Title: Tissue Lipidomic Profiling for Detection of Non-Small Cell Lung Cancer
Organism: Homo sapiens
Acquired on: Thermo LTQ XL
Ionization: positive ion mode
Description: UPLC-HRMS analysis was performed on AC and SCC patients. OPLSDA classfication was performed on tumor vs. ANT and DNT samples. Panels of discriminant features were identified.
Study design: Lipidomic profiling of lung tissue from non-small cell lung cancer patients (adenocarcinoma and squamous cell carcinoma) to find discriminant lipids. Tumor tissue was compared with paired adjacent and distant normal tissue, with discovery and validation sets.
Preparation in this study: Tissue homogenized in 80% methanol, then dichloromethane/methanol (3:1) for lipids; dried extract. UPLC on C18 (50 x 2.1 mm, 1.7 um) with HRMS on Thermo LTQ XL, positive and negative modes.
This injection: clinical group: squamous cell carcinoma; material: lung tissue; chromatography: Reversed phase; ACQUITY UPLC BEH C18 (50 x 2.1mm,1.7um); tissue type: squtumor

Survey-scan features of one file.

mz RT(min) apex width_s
226.1200 10.33 1.4e6 30
151.0613 10.33 9.6e5 15
635.5413 10.33 7.9e5 9
197.4020 10.37 2.0e6 48
790.2357 10.37 1.4e6 14
789.6964 10.39 5.5e6 42
197.1512 10.39 4.8e6 42
789.0163 10.39 1.3e6 15
906.6044 10.39 1.1e6 31
184.0687 10.39 1.1e6 10
918.6860 10.43 1.5e6 56
799.5944 10.45 4.8e6 27
789.7182 10.45 1.9e6 23
788.7354 10.47 2.3e6 39
638.5626 10.47 1.1e6 38
727.5435 10.47 8.5e5 6
592.5658 10.49 4.8e6 26
575.5587 10.49 1.5e6 27
793.6305 10.49 1.4e6 31
734.6040 10.51 4.8e6 43
185.0573 10.51 2.6e6 53
852.6448 10.51 1.7e6 20
600.5714 10.53 3.4e6 22
790.6983 10.53 1.5e6 19
792.6668 10.53 1.1e6 6
970.7177 10.55 3.3e6 34
574.5554 10.55 2.4e6 34
810.6800 10.56 2.8e6 23
788.4979 10.56 2.2e6 20
203.6550 10.56 1.3e6 52
102.0917 10.58 3.9e6 27
202.9141 10.58 9.1e5 36
767.5771 10.60 5.0e6 66
618.5812 10.60 4.2e6 35
971.7219 10.60 2.1e6 21
882.6041 10.60 1.2e6 14
814.6741 10.62 6.4e6 16
846.6698 10.62 2.8e6 53
185.0765 10.62 2.5e6 44
766.6520 10.62 1.1e6 19
630.6181 10.64 1.5e6 20
784.6630 10.64 1.3e6 29
184.0775 10.64 9.6e5 30
800.6460 10.66 2.7e6 37
604.6021 10.66 1.1e6 23
203.9059 10.66 7.0e5 34
627.5898 10.70 2.2e6 42
789.2094 10.70 1.8e6 10
749.5294 10.70 9.9e5 63
681.4844 10.70 8.2e5 5
369.4281 10.70 7.5e5 9
818.6431 10.72 3.1e6 45
731.5758 10.72 1.8e6 30
827.6318 10.72 1.1e6 42
789.0110 10.72 9.9e5 10
655.5653 10.74 3.2e6 23
793.5596 10.74 1.5e6 36
648.5565 10.74 9.7e5 17
804.5877 10.76 2.5e6 28
784.6203 10.76 1.3e6 38
528.3085 10.76 1.1e6 21
704.5797 10.78 1.9e6 19
833.6493 10.80 1.7e6 43
656.5687 10.80 1.4e6 48
144.9820 10.80 7.7e5 17
685.2023 10.82 1.1e6 30
706.5384 10.82 1.0e6 28
727.5444 10.82 1.0e6 33
810.6328 10.86 1.5e6 31
540.5343 10.86 1.1e6 62
741.5269 10.86 7.4e5 10
815.5582 10.87 1.8e6 31
882.6049 10.87 1.3e6 26
502.2927 10.87 1.2e6 47
762.6738 10.87 1.1e6 8
800.5563 10.87 1.0e6 31
610.1836 10.87 1.0e6 76
406.3289 10.87 7.8e5 6
812.5442 10.89 1.7e6 38
788.0262 10.89 1.0e6 8
226.1201 10.89 8.4e5 10
749.6172 10.89 8.3e5 22
820.6530 10.89 6.8e5 9
214.1799 10.89 6.3e5 14
778.6521 10.91 8.4e5 19
780.6306 10.91 7.5e5 19
817.5781 10.93 1.7e6 37
826.5705 10.93 1.6e6 36
566.5703 10.95 2.3e6 21
742.5371 10.95 1.9e6 16
905.5932 10.95 1.2e6 110
792.6664 10.95 7.7e5 6
130.1590 10.95 6.7e5 16
607.5643 10.97 4.0e6 30
867.5952 10.97 1.7e6 19
843.6562 10.99 3.4e6 42
878.6612 10.99 1.7e6 26
839.5668 10.99 9.6e5 24
889.6509 10.99 9.4e5 8
318.3003 10.99 8.2e5 21
839.6864 10.99 7.4e5 14
644.5972 11.01 7.2e6 54
565.5662 11.01 7.1e6 27
884.6201 11.01 2.2e6 19
818.6040 11.01 1.0e6 12
738.5421 11.01 9.3e5 15
808.6206 11.01 6.7e5 12
862.6297 11.03 2.8e6 93
122.0813 11.03 1.8e6 29
887.5636 11.03 1.1e6 42
577.5189 11.03 9.6e5 26
788.0025 11.03 8.5e5 8
756.5812 11.05 6.5e6 48
852.6441 11.05 1.9e6 24
690.5421 11.05 1.2e6 16
576.5707 11.05 8.4e5 6
837.6819 11.07 4.4e6 41
916.6786 11.07 4.2e6 38
874.6667 11.07 4.2e6 24
645.6005 11.07 3.5e6 52
789.6960 11.07 2.0e6 20
860.6139 11.07 1.1e6 44
644.5621 11.07 8.1e5 33
650.6077 11.07 6.5e5 27
813.5493 11.07 6.2e5 6
279.1591 11.07 6.1e5 5
626.5867 11.09 3.9e6 45
885.6243 11.09 1.0e6 23
630.5530 11.09 1.0e6 26
640.5869 11.09 8.7e5 23
779.6211 11.09 7.6e5 19
757.6380 11.11 5.0e6 23
738.6256 11.11 2.8e6 29
774.5408 11.11 8.3e5 86
118.0653 11.11 7.3e5 9
632.5691 11.13 1.1e6 48
356.3520 11.13 8.9e5 7
938.6745 11.13 8.9e5 14
832.5817 11.13 7.5e5 6
716.5578 11.15 7.4e6 30
712.5863 11.15 1.5e6 37
747.6410 11.15 1.2e6 10
844.6553 11.15 8.8e5 7
114.0664 11.15 7.5e5 30
132.1019 11.15 7.2e5 16
823.6024 11.17 6.6e6 29
917.6813 11.17 2.4e6 33
739.6274 11.17 2.0e6 13
579.5339 11.17 1.5e6 28
778.6195 11.19 3.5e6 21
746.4983 11.19 2.4e6 26
791.6595 11.19 1.1e6 34
746.0066 11.19 7.9e5 12
598.5768 11.21 8.1e5 58
284.2945 11.21 7.7e5 22
279.2317 11.21 7.1e5 13
749.5391 11.21 6.3e5 8
569.5694 11.22 2.2e6 23
341.3050 11.22 1.7e6 34
758.6396 11.22 1.6e6 13
747.1247 11.22 8.3e5 20
716.5256 11.22 6.7e5 25
369.4281 11.22 6.5e5 12
186.6395 11.24 1.4e6 26
186.8904 11.24 7.9e5 26
264.2684 11.24 6.2e5 14
407.3324 11.24 5.7e5 7
645.5443 11.26 3.0e6 22
705.5879 11.26 1.5e6 50
746.4799 11.26 1.0e6 19
855.6648 11.26 8.7e5 9
706.5378 11.26 8.5e5 10
279.1589 11.26 6.2e5 5
787.6606 11.28 6.0e6 34
731.6057 11.28 3.4e6 86
570.5721 11.28 7.2e5 7
568.5662 11.30 5.7e6 22
122.0813 11.30 3.1e6 53
742.5732 11.30 2.2e6 61
683.5003 11.30 1.5e6 14
283.2822 11.30 7.1e5 11
631.5649 11.32 2.1e6 34
628.6013 11.32 1.0e6 61
521.5121 11.34 2.5e6 124
667.5269 11.34 2.1e6 29
839.5655 11.34 6.3e5 27
340.2925 11.34 5.6e5 8
104.1155 11.34 5.2e5 11
782.6490 11.36 5.8e6 25
790.6541 11.36 2.2e6 25
849.6192 11.36 1.9e6 21
757.5859 11.36 1.8e6 46
765.6423 11.36 1.1e6 49
788.7146 11.36 1.1e6 9
886.6300 11.36 9.8e5 19
116.0708 11.36 9.3e5 72
660.5990 11.36 7.8e5 6
889.6485 11.36 7.3e5 19
352.3208 11.36 7.2e5 15
900.6828 11.38 6.1e6 21
